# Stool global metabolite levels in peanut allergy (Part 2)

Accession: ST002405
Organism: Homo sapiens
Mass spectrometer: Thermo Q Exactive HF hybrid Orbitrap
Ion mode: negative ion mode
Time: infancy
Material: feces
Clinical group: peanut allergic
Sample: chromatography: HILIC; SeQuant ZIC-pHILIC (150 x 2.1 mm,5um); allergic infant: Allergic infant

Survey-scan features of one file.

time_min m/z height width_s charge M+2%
10.20 246.098 6.5e4 19 - -
10.20 345.130 6.4e4 15 - -
10.20 166.062 6.3e4 6 - -
10.20 111.019 5.9e4 27 - -
10.20 154.998 5.5e4 10 - -
10.20 179.626 5.4e4 13 - -
10.20 99.008 5.2e4 9 - -
10.20 178.488 4.9e4 13 - -
10.20 90.027 4.7e4 17 - -
10.23 361.091 1.1e5 13 - -
10.23 359.075 7.4e4 16 - -
10.23 357.068 6.8e4 14 - -
10.23 346.133 4.6e4 17 - -
10.23 197.807 4.4e4 9 - -
10.26 201.124 3.0e5 15 1 -
10.26 179.011 2.1e5 9 - -
10.26 300.072 1.8e5 17 1 -
10.26 359.048 1.2e5 15 1 -
10.26 295.104 1.0e5 33 - -
10.26 379.069 9.3e4 12 - -
10.26 128.992 7.8e4 20 - -
10.26 401.130 7.6e4 12 - -
10.26 517.141 7.6e4 15 - -
10.26 132.867 4.5e4 17 - -
10.28 85.028 2.5e5 30 - -
10.28 515.125 1.1e5 12 - -
10.28 122.071 8.8e4 15 - -
10.28 394.099 6.0e4 10 - -
10.28 202.123 5.7e4 6 - -
10.28 100.531 5.4e4 12 - -
10.28 216.087 5.2e4 15 - -
10.28 166.050 4.6e4 23 - -
10.31 281.088 2.8e5 14 1 -
10.31 166.062 2.1e5 12 - -
10.31 383.047 1.9e5 12 1 -
10.31 122.024 1.1e5 16 - -
10.31 147.029 1.1e5 25 - -
10.31 302.099 7.4e4 15 - -
10.31 229.002 7.1e4 21 - -
10.31 231.098 6.2e4 19 - -
10.31 99.008 5.0e4 10 - -
10.31 413.094 4.9e4 12 - -
10.31 234.061 4.9e4 28 - -
10.33 256.083 1.7e5 17 1 -
10.33 94.029 1.5e5 18 - -
10.33 122.072 8.7e4 7 - -
10.36 230.067 1.5e5 37 - -
10.36 297.083 1.4e5 24 1 -
10.36 232.082 1.4e5 17 - -
10.36 201.051 1.2e5 14 - -
10.36 214.072 8.4e4 36 - -
10.36 190.971 7.9e4 16 - -
10.36 179.100 7.6e4 9 - -
10.36 264.055 6.9e4 15 - -
10.36 191.068 6.6e4 9 - -
10.36 519.157 6.1e4 12 - -
10.36 117.019 5.5e4 11 - -
10.36 623.243 5.3e4 21 - -
10.36 238.057 5.3e4 14 - -
10.36 184.061 5.2e4 21 - -
10.36 192.051 4.6e4 13 - -
10.38 157.036 2.1e5 14 - -
10.38 249.061 2.0e5 20 - -
10.38 245.114 1.5e5 20 - -
10.38 242.078 1.5e5 14 - -
10.38 267.072 1.5e5 17 - -
10.38 315.095 1.3e5 15 - -
10.38 361.135 1.2e5 14 1 -
10.38 321.083 8.3e4 23 - -
10.38 146.045 7.4e4 16 - -
10.38 205.083 5.8e4 37 - -
10.38 222.069 5.6e4 25 - -
10.38 128.993 5.4e4 12 - -
10.38 380.088 4.9e4 10 - -
10.38 103.039 4.4e4 27 - -
10.41 381.084 1.7e5 13 - -
10.41 181.114 1.2e5 15 - -
10.41 316.115 1.2e5 21 - -
10.41 369.121 8.6e4 17 - -
10.41 275.077 7.7e4 19 - -
10.41 437.141 5.7e4 29 - -
10.41 385.062 4.5e4 12 - -
10.44 175.024 3.6e5 62 - -
10.44 321.119 2.4e5 17 1 -
10.44 289.123 1.6e5 13 1 -
10.44 204.051 1.6e5 13 - -
10.44 187.108 1.1e5 15 - -
10.44 243.018 8.8e4 16 - -
10.44 500.125 7.9e4 12 - -
10.44 115.076 7.6e4 16 - -
10.44 299.088 6.3e4 15 - -
10.44 151.025 6.2e4 6 - -
10.44 371.136 5.6e4 11 - -
10.44 195.087 4.9e4 15 - -
10.44 403.146 4.6e4 9 - -
10.44 280.049 4.5e4 16 - -
10.44 273.073 4.4e4 12 - -
10.46 203.053 2.8e5 15 - -
10.46 330.081 1.1e5 17 - -
10.46 401.093 7.9e4 16 - -
